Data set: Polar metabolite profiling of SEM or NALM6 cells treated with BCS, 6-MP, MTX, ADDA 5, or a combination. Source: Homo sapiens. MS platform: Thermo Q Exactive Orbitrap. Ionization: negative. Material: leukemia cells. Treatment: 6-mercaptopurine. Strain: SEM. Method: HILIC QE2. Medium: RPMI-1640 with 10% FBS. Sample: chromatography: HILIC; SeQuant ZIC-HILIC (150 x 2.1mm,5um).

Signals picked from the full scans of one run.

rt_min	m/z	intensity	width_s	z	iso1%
3.70	335.947	3.9e5	9	-	-
3.70	125.998	3.6e5	6	-	-
3.70	112.042	3.5e5	4	-	-
3.70	307.130	3.4e5	5	-	-
3.70	256.047	3.3e5	4	-	-
3.70	165.032	3.1e5	7	-	-
3.70	140.973	2.9e5	9	-	-
3.70	194.012	2.8e5	6	-	-
3.70	272.049	2.6e5	3	-	-
3.70	278.013	2.1e5	6	-	-
3.70	321.001	1.7e5	4	-	-
3.72	255.101	1.8e5	6	-	-
3.73	150.987	1.9e6	29	-	-
3.73	283.264	7.1e5	10	-	-
3.73	107.045	5.4e5	9	-	-
3.73	165.998	4.5e5	12	-	-
3.73	71.014	3.8e5	9	-	-
3.73	143.968	3.0e5	6	-	-
3.73	117.021	2.5e5	6	-	-
3.73	246.990	2.3e5	8	-	-
3.73	414.920	2.2e5	7	-	-
3.75	255.233	9.7e5	29	-	-
3.75	258.024	1.6e5	4	-	-
3.75	230.963	3.8e5	13	-	-
3.75	209.003	3.4e5	15	-	-
3.77	520.963	1.2e6	4	-	-
3.77	427.166	2.8e5	9	-	-
3.78	192.031	9.4e5	17	-	-
3.78	185.961	7.1e5	20	-	-
3.78	302.966	7.0e5	15	-	-
3.78	155.964	6.7e5	16	-	-
3.78	127.969	5.3e5	10	-	-
3.78	141.956	4.8e5	23	-	-
3.78	812.921	4.7e5	7	-	-
3.78	259.997	2.6e5	6	-	-
3.78	260.002	1.8e5	6	-	-
3.80	123.010	2.9e6	58	-	-
3.80	94.981	2.3e6	25	-	-
3.80	99.009	2.2e6	12	-	-
3.80	106.997	1.8e6	6	-	-
3.80	114.970	1.8e6	13	-	-
3.80	793.940	7.1e5	10	-	-
3.80	222.982	6.1e5	6	-	-
3.80	366.970	5.0e5	9	-	-
3.80	255.063	5.0e5	17	-	-
3.80	322.989	3.0e5	9	-	-
3.80	281.078	2.9e5	10	-	-
3.80	277.983	2.0e5	8	-	-
3.82	367.006	5.8e5	9	-	-
3.82	305.978	2.0e5	10	-	-
3.82	307.004	1.1e6	13	-	-
3.82	394.931	1.0e6	14	-	-
3.82	92.014	9.0e5	26	-	-
3.82	122.026	7.6e5	20	-	-
3.82	139.965	7.5e5	19	-	-
3.82	168.967	7.4e5	26	-	-
3.82	205.975	6.8e5	7	-	-
3.82	108.005	6.0e5	13	-	-
3.82	154.998	5.3e5	6	-	-
3.82	206.991	5.2e5	7	-	-
3.82	87.885	5.2e5	7	-	-
3.82	215.988	5.0e5	9	-	-
3.82	395.007	4.7e5	13	-	-
3.82	307.000	4.5e5	6	-	-
3.82	242.005	3.7e5	7	-	-
3.82	416.948	3.1e5	9	-	-
3.82	260.093	2.6e5	6	-	-
3.85	231.955	4.5e5	4	-	-
3.85	207.983	4.2e5	7	-	-
3.85	138.944	3.9e5	9	-	-
3.85	243.985	3.8e5	9	-	-
3.87	277.944	5.5e5	9	-	-
3.87	261.966	3.2e5	8	-	-
3.87	259.872	1.9e5	7	-	-
3.87	154.982	2.2e6	7	-	-
3.87	395.000	1.1e6	6	-	-
3.87	233.977	4.5e5	4	-	-
3.87	258.028	3.7e5	7	-	-
3.87	307.124	3.7e5	13	-	-
3.87	247.977	2.4e5	6	-	-
3.90	106.997	1.1e6	6	-	-
3.92	366.970	3.9e5	6	-	-
3.94	153.989	7.2e5	6	-	-
3.94	117.021	5.0e5	6	-	-
3.94	475.002	3.9e5	12	-	-
3.96	258.088	1.3e6	20	-	-
3.96	395.166	9.0e5	4	-	-
3.96	394.924	6.9e5	12	-	-
3.96	426.705	3.6e5	3	-	-
3.97	261.974	1.3e6	4	-	-
3.97	340.953	1.1e6	25	-	-
3.97	364.992	9.4e5	14	-	-
3.97	168.047	8.6e5	7	-	-
3.97	168.014	7.3e5	23	-	-
3.97	291.949	5.9e5	10	-	-
3.97	258.011	4.8e5	9	-	-
3.99	128.965	2.0e6	20	-	-
3.99	192.031	1.4e6	4	-	-
3.99	153.008	9.1e5	13	-	-
3.99	261.990	6.9e5	6	-	-
3.99	151.995	6.4e5	14	-	-
4.02	136.005	1.9e6	19	-	-
4.02	150.003	9.3e5	7	-	-
4.02	153.948	8.5e5	10	-	-
4.02	200.957	7.6e5	9	-	-
4.02	154.050	5.9e5	6	-	-
4.02	139.031	5.2e5	6	-	-
4.02	230.963	4.2e5	7	-	-
4.04	302.967	6.9e5	8	-	-
4.04	94.996	2.2e6	13	-	-
4.04	230.947	8.0e5	25	-	-
4.04	168.967	4.7e5	6	-	-
4.04	229.895	4.1e5	4	-	-
4.06	306.971	2.2e6	9	-	-
4.06	394.759	2.1e6	10	-	-
4.06	394.931	2.0e6	6	-	-
4.06	262.988	1.7e6	10	-	-
4.06	641.946	1.7e6	6	1	36
4.06	395.178	1.7e6	7	-	-
4.06	277.944	1.5e6	8	-	-
4.06	492.932	1.5e6	9	-	-
4.06	241.974	1.2e6	8	-	-
4.06	306.844	8.6e5	10	-	-
4.06	259.966	8.3e5	9	-	-
4.06	394.915	7.2e5	6	-	-
4.06	289.983	6.1e5	12	-	-
4.06	259.874	5.6e5	4	-	-
4.06	275.013	4.8e5	20	-	-
4.08	306.967	1.7e6	5	-	-
4.08	335.016	1.6e6	14	-	-
4.08	261.221	4.9e5	6	-	-
4.11	229.998	1.1e6	9	-	-
4.11	242.005	1.1e6	6	-	-
4.11	230.079	4.6e5	4	-	-
4.14	277.990	2.7e6	4	-	-
4.14	822.912	2.4e6	14	-	-
4.14	246.985	1.8e6	5	-	-
4.14	153.990	1.1e6	12	-	-
4.14	200.984	1.1e6	12	-	-
4.14	309.993	1.0e6	7	-	-
4.14	141.986	9.9e5	10	-	-
4.14	139.030	9.8e5	13	-	-
4.14	76.748	7.8e5	22	-	-
4.14	230.010	5.7e5	4	-	-
4.16	259.970	2.1e6	3	-	-
4.16	164.019	1.8e6	23	-	-
4.16	138.993	1.6e6	9	-	-
4.16	139.024	1.5e6	14	-	-
4.16	286.971	1.1e6	3	-	-
4.16	154.995	1.0e6	13	-	-
4.16	168.013	8.5e5	7	-	-
4.16	229.894	5.8e5	9	-	-
4.19	176.985	1.4e6	16	-	-
4.19	108.004	1.3e6	14	-	-
4.19	127.973	7.6e5	13	-	-
4.19	257.935	6.6e5	3	-	-
4.21	258.008	2.2e6	13	-	-
4.21	257.951	1.7e6	13	-	-
4.21	212.018	1.7e6	14	-	-
4.21	138.943	1.0e6	20	-	-
4.21	147.016	1.0e6	14	-	-
4.21	310.987	5.4e5	9	-	-
4.23	259.872	6.3e5	3	-	-
4.23	307.000	1.9e6	7	-	-
4.23	176.019	1.2e6	12	-	-
4.23	306.842	1.0e6	13	-	-
4.23	258.016	8.6e5	6	-	-
4.23	243.990	7.8e5	23	-	-
4.23	246.969	7.5e5	11	-	-
4.23	322.980	3.7e5	4	-	-
4.25	302.015	4.5e5	9	-	-
4.25	283.264	3.6e5	7	-	-
4.26	218.991	1.3e6	9	-	-
4.26	134.048	1.3e6	6	-	-
4.26	262.982	1.1e6	10	-	-
4.26	129.032	1.1e6	7	-	-
4.26	233.977	1.1e6	6	-	-
4.26	794.938	1.0e6	6	-	-
4.26	272.002	6.8e5	16	-	-
4.28	394.931	2.9e6	9	-	-
4.28	306.967	2.7e6	12	-	-
4.28	641.945	2.6e6	6	-	-
4.28	625.951	1.8e6	6	-	-
4.28	259.966	1.6e6	6	-	-
4.28	395.008	1.5e6	7	-	-
4.28	259.868	8.5e5	19	-	-
4.28	167.006	2.3e6	7	-	-
4.28	83.025	1.4e6	9	-	-
4.28	153.008	1.0e6	7	-	-
4.28	91.030	8.8e5	7	-	-
4.30	395.170	2.4e6	14	-	-
4.33	258.020	1.0e6	17	-	-
4.35	82.996	2.3e6	30	-	-
4.35	123.016	1.2e6	14	-	-
4.35	319.970	5.9e5	6	-	-
4.38	114.970	1.2e6	6	-	-
4.38	197.007	1.1e6	6	-	-
4.40	140.052	9.6e5	7	-	-
4.40	365.975	7.3e5	6	-	-
4.43	167.006	2.7e6	7	-	-
